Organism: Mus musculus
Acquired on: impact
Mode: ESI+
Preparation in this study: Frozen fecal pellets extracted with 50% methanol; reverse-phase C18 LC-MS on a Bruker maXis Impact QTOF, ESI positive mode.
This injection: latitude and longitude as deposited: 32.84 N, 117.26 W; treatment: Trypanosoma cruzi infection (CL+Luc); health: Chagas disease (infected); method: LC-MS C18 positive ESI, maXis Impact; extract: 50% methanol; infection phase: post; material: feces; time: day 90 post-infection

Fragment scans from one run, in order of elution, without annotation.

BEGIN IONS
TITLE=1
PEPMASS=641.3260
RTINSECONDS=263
345.148 100
346.153 68
347.160 36
406.130 15
470.229 10
471.238 12
472.245 85
473.248 27
639.347 7
641.319 23
END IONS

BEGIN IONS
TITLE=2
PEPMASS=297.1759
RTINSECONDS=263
124.080 45
136.080 42
164.075 31
211.127 51
212.132 24
225.141 23
270.138 28
283.145 24
285.163 100
286.163 24
END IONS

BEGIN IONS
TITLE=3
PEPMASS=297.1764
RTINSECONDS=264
110.065 29
124.080 43
125.086 22
126.095 22
164.074 43
211.125 24
271.146 24
283.147 21
285.163 100
286.163 21
END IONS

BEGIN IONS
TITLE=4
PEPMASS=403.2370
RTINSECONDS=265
331.212 100
332.215 15
403.232 75
END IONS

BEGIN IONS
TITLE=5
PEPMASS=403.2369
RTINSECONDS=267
331.212 100
332.215 19
403.233 77
END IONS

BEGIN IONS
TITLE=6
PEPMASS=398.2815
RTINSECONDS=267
85.070 5
103.080 24
117.096 5
131.074 100
132.078 8
175.138 4
189.115 5
263.082 5
331.212 21
END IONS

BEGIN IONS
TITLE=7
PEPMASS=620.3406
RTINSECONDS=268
206.121 65
277.194 50
373.177 17
454.272 52
455.271 20
466.235 100
467.242 57
468.251 35
472.282 44
591.320 38
END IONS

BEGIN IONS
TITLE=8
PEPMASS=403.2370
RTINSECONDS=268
331.211 100
332.215 17
403.232 79
END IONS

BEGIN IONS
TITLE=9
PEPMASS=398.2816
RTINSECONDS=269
85.069 4
103.080 23
131.074 100
132.078 5
175.135 3
189.117 4
331.211 27
END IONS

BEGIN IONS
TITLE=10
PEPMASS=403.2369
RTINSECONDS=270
331.212 100
332.215 18
403.232 76
END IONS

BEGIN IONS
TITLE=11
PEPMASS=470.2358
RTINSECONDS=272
164.074 4
261.127 15
262.129 5
345.148 100
346.149 23
468.301 4
END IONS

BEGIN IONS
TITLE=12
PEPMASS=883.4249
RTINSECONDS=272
315.137 16
323.094 64
324.097 15
422.162 16
439.189 52
440.192 16
589.256 20
617.251 100
618.255 39
883.414 11
END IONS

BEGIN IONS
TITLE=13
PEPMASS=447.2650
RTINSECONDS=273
124.080 18
134.032 4
136.067 5
140.111 20
223.136 5
253.196 11
287.163 8
375.238 83
376.241 23
447.259 100
END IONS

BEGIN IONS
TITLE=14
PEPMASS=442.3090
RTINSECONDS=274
103.079 15
124.080 27
131.074 100
137.064 28
145.033 16
177.059 30
250.146 15
253.194 14
323.096 17
375.240 36
END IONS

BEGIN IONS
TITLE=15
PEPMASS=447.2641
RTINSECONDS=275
124.080 17
133.106 3
136.067 6
140.111 16
231.051 5
253.197 11
271.209 7
375.237 100
376.241 21
447.258 98
END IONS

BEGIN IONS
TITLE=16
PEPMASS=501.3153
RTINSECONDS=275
98.101 21
116.075 17
132.084 12
134.101 14
217.173 50
218.176 9
245.168 100
246.172 16
273.163 55
274.166 11
END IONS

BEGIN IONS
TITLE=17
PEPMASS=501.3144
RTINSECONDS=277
86.101 10
98.101 28
116.075 16
132.084 14
134.101 14
217.174 51
229.160 10
245.168 100
246.173 17
273.164 47
END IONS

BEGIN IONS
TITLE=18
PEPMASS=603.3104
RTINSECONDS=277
116.075 14
180.106 60
200.095 21
227.105 16
228.090 12
263.142 32
303.172 39
313.179 100
314.183 20
341.173 28
END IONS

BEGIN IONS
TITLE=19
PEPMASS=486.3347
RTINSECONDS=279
103.080 13
131.074 56
152.074 9
156.078 9
180.105 8
331.169 36
359.162 100
360.164 24
369.246 10
419.261 25
END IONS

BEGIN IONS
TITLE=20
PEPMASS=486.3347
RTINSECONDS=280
131.075 6
157.105 4
331.168 9
335.238 10
353.250 35
354.256 6
359.163 32
360.166 6
371.261 100
372.264 20
END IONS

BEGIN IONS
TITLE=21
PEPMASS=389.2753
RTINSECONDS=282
145.105 29
159.120 30
197.135 17
245.157 21
259.173 30
335.241 19
353.249 75
354.255 21
371.261 100
372.264 26
END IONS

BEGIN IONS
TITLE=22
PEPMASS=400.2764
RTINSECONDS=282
85.033 45
119.090 17
123.085 12
137.100 19
144.106 16
175.153 30
185.135 21
203.147 35
221.157 50
400.272 100
END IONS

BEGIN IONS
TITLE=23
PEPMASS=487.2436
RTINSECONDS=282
145.105 3
159.121 4
245.156 5
259.172 5
335.240 10
353.250 36
354.254 11
359.164 6
371.260 100
372.264 27
END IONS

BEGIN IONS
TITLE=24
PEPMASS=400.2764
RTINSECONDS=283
85.033 59
93.075 13
119.090 25
137.099 20
144.106 23
175.152 30
185.137 29
203.147 41
221.158 52
400.272 100
END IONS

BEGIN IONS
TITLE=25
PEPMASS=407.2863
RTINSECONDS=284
107.090 34
145.105 39
199.152 46
213.167 82
227.147 34
231.178 35
245.157 39
325.258 54
353.249 100
371.261 80
END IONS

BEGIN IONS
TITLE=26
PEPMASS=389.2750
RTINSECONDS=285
145.105 57
147.121 38
157.106 31
159.121 56
161.136 31
245.157 33
337.255 32
353.250 59
355.265 100
371.260 50
END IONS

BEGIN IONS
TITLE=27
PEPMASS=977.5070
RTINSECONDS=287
355.266 48
356.269 13
373.276 100
374.280 27
375.282 3
391.286 3
781.562 8
782.567 4
END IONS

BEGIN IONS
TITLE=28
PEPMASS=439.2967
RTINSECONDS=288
85.033 48
123.048 100
131.075 73
144.106 16
163.079 19
249.188 24
277.182 89
278.186 15
379.215 21
439.291 37
END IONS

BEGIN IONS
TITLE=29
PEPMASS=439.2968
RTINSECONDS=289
85.034 42
103.079 21
123.048 74
131.075 100
137.064 10
249.189 14
277.183 55
278.188 11
379.214 10
439.290 17
END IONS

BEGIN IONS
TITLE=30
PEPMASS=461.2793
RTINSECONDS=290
389.254 93
390.257 20
391.259 3
461.274 100
END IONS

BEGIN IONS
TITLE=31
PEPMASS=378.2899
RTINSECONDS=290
72.086 23
147.085 26
225.169 18
263.084 100
264.088 17
271.173 19
281.096 28
309.089 18
342.243 31
359.270 33
END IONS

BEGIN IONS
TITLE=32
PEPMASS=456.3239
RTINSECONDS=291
103.080 23
117.096 4
131.074 100
132.078 8
189.116 5
309.090 3
389.253 43
END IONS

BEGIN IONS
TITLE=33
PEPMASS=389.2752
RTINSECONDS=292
119.089 29
145.105 34
147.121 26
159.121 43
173.136 26
227.147 27
335.239 51
353.250 100
355.265 27
371.260 55
END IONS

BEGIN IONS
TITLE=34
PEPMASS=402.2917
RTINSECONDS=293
85.033 59
121.106 7
144.106 15
177.167 19
195.178 16
241.184 9
259.194 38
297.209 27
325.204 8
402.288 100
END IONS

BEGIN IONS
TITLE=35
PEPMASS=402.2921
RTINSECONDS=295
85.034 90
95.091 13
121.106 16
144.106 20
177.166 16
195.178 21
259.193 46
297.209 25
366.304 15
402.287 100
END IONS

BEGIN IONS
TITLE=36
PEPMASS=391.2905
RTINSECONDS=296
107.090 43
119.090 40
133.106 54
145.105 40
147.121 100
159.120 42
161.137 57
247.173 39
261.188 39
355.265 94
END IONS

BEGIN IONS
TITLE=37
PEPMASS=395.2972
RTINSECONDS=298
147.084 56
151.079 45
163.079 70
175.079 57
245.193 61
273.187 55
330.245 98
359.272 96
360.258 47
377.282 100
END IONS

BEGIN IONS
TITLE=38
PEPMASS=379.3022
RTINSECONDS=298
72.086 12
95.090 10
109.105 15
119.089 8
245.192 10
255.176 9
344.261 27
361.286 23
362.272 31
379.298 100
END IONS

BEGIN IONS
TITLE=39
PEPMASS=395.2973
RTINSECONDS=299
147.084 65
151.079 45
163.079 61
175.080 46
245.193 60
273.188 50
330.246 100
359.271 98
360.258 49
377.282 100
END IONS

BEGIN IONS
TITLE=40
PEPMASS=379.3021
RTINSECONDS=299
72.087 10
95.090 12
109.106 14
119.090 12
133.105 11
245.192 15
344.261 27
361.288 18
362.271 42
379.297 100
END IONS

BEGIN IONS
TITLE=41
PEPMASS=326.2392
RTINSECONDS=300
86.101 100
93.074 38
107.090 42
132.106 78
133.105 91
135.121 56
149.137 50
151.115 32
159.121 44
177.132 37
END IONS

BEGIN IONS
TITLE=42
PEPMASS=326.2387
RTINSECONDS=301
86.101 100
93.074 35
107.090 32
131.091 24
132.106 57
133.105 69
135.121 51
149.136 35
159.120 34
177.131 31
END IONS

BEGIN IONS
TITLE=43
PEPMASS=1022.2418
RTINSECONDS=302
337.255 7
355.266 81
356.269 22
373.276 100
374.279 25
375.283 4
391.287 14
392.290 3
817.582 3
END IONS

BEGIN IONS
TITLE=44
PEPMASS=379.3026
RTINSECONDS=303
147.084 42
151.079 28
161.100 22
163.079 38
175.079 33
245.194 39
255.178 22
273.188 43
344.261 100
361.287 99
END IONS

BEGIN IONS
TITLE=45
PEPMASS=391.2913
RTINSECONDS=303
133.106 27
135.121 29
145.105 25
147.121 41
159.121 59
161.136 36
173.136 27
337.256 50
355.266 100
356.269 29
END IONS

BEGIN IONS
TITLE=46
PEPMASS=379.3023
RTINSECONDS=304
147.084 50
151.079 29
161.100 24
163.079 40
175.079 37
175.115 25
245.193 41
273.188 40
344.261 100
361.288 97
END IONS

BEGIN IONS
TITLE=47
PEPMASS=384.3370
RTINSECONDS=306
72.086 15
95.090 7
109.105 5
133.106 5
147.121 6
330.282 7
348.292 100
349.295 30
365.318 44
366.322 15
END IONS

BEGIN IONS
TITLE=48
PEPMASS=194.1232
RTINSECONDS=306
79.059 7
92.053 32
117.074 6
118.071 7
119.076 7
132.084 6
134.100 22
135.049 9
152.111 100
153.115 6
END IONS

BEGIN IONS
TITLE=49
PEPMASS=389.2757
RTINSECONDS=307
133.105 60
135.120 47
145.105 56
147.120 57
159.121 98
161.136 50
199.151 44
335.239 70
353.249 95
355.264 100
END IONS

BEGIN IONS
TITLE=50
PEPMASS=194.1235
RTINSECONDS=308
91.061 9
92.054 30
105.073 9
106.069 7
107.054 13
117.073 7
134.099 20
135.047 21
152.110 100
153.113 8
END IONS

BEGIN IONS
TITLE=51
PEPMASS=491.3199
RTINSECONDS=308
84.086 28
128.074 24
130.091 37
149.100 49
183.188 24
234.152 40
255.174 100
333.179 36
473.302 79
474.304 33
END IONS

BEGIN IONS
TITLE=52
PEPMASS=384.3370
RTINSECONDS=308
93.076 13
95.090 13
107.089 12
133.105 18
147.123 11
232.121 18
348.292 100
349.297 33
365.316 42
366.321 14
END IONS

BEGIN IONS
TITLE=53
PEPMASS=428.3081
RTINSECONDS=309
85.033 37
121.105 17
133.106 15
137.100 12
144.106 13
147.120 14
213.168 13
249.188 37
351.219 11
428.303 100
END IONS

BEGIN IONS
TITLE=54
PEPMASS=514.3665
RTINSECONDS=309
103.080 15
117.095 7
131.074 100
132.078 8
175.138 7
189.116 9
447.295 32
512.277 6
END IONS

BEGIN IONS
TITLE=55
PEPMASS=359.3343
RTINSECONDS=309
72.087 11
95.091 12
109.106 11
131.089 11
133.106 13
306.285 13
324.292 100
325.299 13
341.317 40
342.313 11
END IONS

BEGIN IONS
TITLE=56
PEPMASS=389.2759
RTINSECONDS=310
133.105 26
135.121 21
145.105 17
147.120 30
159.121 54
161.136 19
199.151 17
337.255 26
355.266 100
373.276 21
END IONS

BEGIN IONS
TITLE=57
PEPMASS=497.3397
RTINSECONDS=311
103.080 24
117.096 6
131.074 100
132.078 8
149.100 47
150.104 6
175.116 9
189.130 24
190.136 4
203.146 5
END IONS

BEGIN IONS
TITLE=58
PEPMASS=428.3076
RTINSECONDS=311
85.034 27
121.105 15
133.106 11
135.121 11
144.107 13
147.121 19
213.167 17
249.188 39
355.266 23
428.303 100
END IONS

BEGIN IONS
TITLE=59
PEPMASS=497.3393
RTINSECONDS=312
59.056 5
85.071 5
103.080 26
117.095 5
131.075 100
132.077 10
133.105 3
135.123 4
149.100 23
189.130 13
END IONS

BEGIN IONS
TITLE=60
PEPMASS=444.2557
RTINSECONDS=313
122.064 15
124.080 14
138.095 100
139.098 10
140.111 18
207.153 16
251.179 48
252.182 7
279.174 8
444.251 19
END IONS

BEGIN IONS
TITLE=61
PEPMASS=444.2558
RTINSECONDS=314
122.064 19
124.079 15
138.095 100
139.099 10
140.110 18
207.152 16
235.146 8
251.180 39
279.173 9
444.251 15
END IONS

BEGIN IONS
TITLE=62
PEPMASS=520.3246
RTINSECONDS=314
447.295 100
448.300 22
449.298 4
520.319 39
END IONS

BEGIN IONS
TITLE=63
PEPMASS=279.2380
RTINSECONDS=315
67.060 35
79.060 25
81.075 100
93.074 26
95.090 86
107.089 23
109.106 45
131.089 16
135.121 27
235.003 19
END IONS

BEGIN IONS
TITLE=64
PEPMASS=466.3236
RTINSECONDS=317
85.033 54
123.048 74
124.052 11
144.105 12
163.079 5
277.220 16
305.214 81
306.218 20
407.245 17
466.319 100
END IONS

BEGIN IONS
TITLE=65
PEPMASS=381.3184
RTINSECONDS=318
135.084 15
151.079 59
163.079 42
247.211 17
275.204 40
292.230 36
346.277 100
347.281 21
363.303 97
364.306 22
END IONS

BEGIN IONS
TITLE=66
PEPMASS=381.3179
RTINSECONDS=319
151.079 49
163.079 55
247.209 19
257.193 17
275.203 42
292.230 36
346.277 100
347.281 18
363.303 99
364.306 22
END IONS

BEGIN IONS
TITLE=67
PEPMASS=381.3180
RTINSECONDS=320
135.084 18
151.079 66
163.079 50
257.192 17
275.204 41
292.231 32
346.276 93
347.280 21
363.303 100
364.305 19
END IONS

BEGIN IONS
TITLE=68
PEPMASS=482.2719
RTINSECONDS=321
86.101 11
158.100 25
176.111 53
188.147 22
241.158 22
289.194 44
317.184 20
335.192 100
336.197 17
353.203 71
END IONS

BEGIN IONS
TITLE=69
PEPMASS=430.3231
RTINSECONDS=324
85.033 49
144.107 12
205.197 8
223.209 12
287.224 33
325.239 16
355.265 11
356.270 17
413.309 7
430.318 100
END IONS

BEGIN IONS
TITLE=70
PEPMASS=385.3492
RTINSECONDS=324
72.086 12
95.090 8
121.104 8
135.122 7
350.308 100
351.311 16
367.335 55
368.337 14
383.243 23
385.346 9
END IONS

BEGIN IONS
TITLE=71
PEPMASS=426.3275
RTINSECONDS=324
147.121 7
159.121 7
161.136 7
213.167 7
245.156 7
247.172 9
337.255 6
355.265 100
356.269 24
373.276 21
END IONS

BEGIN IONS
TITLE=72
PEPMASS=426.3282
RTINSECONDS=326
147.120 6
159.120 6
199.151 4
213.167 6
245.157 8
247.172 5
337.254 5
355.266 100
356.269 27
373.277 12
END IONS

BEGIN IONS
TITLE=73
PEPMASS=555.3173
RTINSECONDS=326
85.034 22
122.032 7
130.091 13
144.106 11
183.068 7
189.168 6
203.183 7
274.113 7
333.210 24
555.311 100
END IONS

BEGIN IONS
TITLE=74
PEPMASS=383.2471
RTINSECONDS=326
135.123 9
149.099 9
151.080 13
161.140 9
163.080 9
346.279 24
350.308 34
363.304 17
367.333 16
383.241 100
END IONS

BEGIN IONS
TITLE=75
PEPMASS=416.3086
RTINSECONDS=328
85.033 75
145.105 19
159.120 22
177.168 22
213.167 25
259.193 49
297.210 27
397.313 71
398.315 20
416.304 100
END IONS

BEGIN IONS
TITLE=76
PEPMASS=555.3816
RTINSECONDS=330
103.080 22
117.094 7
120.086 4
131.074 100
132.078 10
166.091 8
175.138 4
189.116 5
455.314 12
456.318 5
END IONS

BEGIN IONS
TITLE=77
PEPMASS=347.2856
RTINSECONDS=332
81.075 49
95.089 62
107.089 38
109.105 69
121.105 62
123.121 32
133.105 39
135.120 60
261.224 64
279.235 100
END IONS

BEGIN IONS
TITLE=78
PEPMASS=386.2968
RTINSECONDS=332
81.075 11
83.090 7
95.090 46
97.106 7
109.106 44
123.121 18
144.106 14
165.168 27
183.178 32
386.292 100
END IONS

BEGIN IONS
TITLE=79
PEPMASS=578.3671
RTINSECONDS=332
505.335 100
506.340 24
507.343 5
578.359 86
END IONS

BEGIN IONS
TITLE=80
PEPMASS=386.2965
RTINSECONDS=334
95.090 59
109.106 52
155.089 38
173.101 37
183.120 40
183.179 29
210.143 43
311.203 83
369.244 100
386.293 87
END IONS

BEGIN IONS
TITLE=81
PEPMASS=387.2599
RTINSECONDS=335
95.089 41
145.105 34
169.105 33
173.099 54
183.120 45
195.121 32
210.144 50
211.149 34
311.205 74
369.245 100
END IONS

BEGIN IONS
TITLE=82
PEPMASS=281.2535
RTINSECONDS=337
81.075 75
93.075 44
95.090 100
97.105 45
107.089 51
109.105 62
119.090 43
121.105 66
133.105 63
147.121 49
END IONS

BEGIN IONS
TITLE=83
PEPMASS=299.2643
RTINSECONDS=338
81.075 63
83.090 38
93.074 46
95.090 100
107.090 39
109.105 59
121.105 54
133.106 52
135.121 33
147.121 38
END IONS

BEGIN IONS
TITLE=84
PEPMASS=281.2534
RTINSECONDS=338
81.075 68
93.075 69
95.090 100
105.074 43
107.090 66
109.105 74
121.106 61
133.105 65
135.121 48
147.121 47
END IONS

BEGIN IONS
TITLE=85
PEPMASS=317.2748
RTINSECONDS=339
81.075 52
95.090 100
97.106 55
107.090 53
109.105 75
119.090 43
121.105 65
133.105 52
135.121 64
147.120 57
END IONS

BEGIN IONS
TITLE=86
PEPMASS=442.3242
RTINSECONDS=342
85.033 100
95.090 8
109.105 8
121.106 7
123.121 7
144.106 21
147.121 10
149.100 11
249.189 10
263.240 9
END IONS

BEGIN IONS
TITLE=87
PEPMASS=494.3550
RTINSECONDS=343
85.033 30
123.048 57
144.106 10
149.100 6
305.250 11
333.245 60
334.248 16
435.276 14
436.279 5
494.349 100
END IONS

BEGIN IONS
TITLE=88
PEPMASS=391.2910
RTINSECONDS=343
133.105 30
135.122 30
145.105 28
147.121 39
159.120 67
161.135 45
199.153 30
337.255 24
355.265 100
356.272 25
END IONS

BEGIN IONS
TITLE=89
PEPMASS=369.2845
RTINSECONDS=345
119.089 76
133.106 69
145.105 71
147.121 96
159.120 100
161.136 69
173.137 63
185.137 62
199.151 58
213.167 64
END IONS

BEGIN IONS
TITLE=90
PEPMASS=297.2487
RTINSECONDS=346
81.075 69
93.075 44
95.090 100
107.090 47
109.105 64
121.105 50
123.120 34
135.121 49
151.116 39
279.234 39
END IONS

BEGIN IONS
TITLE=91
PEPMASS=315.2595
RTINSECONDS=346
81.075 62
93.074 38
95.090 100
107.090 33
109.105 73
121.105 49
123.121 31
135.121 44
261.224 30
279.235 35
END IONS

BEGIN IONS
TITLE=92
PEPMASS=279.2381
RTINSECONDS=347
81.075 66
93.074 52
95.089 100
105.073 28
107.090 48
109.106 57
121.106 47
133.106 36
135.120 36
261.224 30
END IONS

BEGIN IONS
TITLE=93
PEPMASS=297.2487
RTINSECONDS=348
81.075 59
91.059 34
93.074 40
95.090 100
107.089 64
109.105 58
121.106 63
133.106 34
135.121 38
151.116 46
END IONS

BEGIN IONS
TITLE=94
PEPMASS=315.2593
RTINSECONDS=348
81.075 75
93.075 45
95.090 100
107.090 44
109.106 83
121.105 56
123.121 35
133.106 32
135.121 40
261.225 33
END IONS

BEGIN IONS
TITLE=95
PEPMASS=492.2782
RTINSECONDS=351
132.107 10
158.121 10
169.137 11
174.094 27
243.152 20
259.181 13
287.178 32
289.157 28
333.183 100
334.188 28
END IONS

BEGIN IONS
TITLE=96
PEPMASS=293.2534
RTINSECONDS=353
67.060 20
81.075 77
93.075 37
95.090 100
105.074 22
107.090 33
109.105 52
121.105 26
131.089 20
135.120 29
END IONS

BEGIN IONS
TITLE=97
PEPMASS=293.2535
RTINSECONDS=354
67.060 30
79.058 23
81.075 94
91.059 21
93.073 25
95.090 100
107.089 29
109.106 53
121.105 23
135.121 22
END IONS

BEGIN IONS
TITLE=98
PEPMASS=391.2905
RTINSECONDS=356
145.105 58
147.121 100
149.135 27
159.122 30
161.137 33
199.152 34
213.167 39
309.262 69
325.254 76
355.265 64
END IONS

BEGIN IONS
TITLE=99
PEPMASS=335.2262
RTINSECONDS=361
109.107 5
119.091 6
121.106 4
147.122 5
151.078 9
162.104 4
229.079 4
294.244 11
318.279 4
335.221 100
END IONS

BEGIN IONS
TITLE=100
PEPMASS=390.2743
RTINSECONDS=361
81.075 19
85.033 100
109.105 27
119.091 18
126.026 66
135.122 22
145.104 19
147.123 18
161.136 19
333.212 21
END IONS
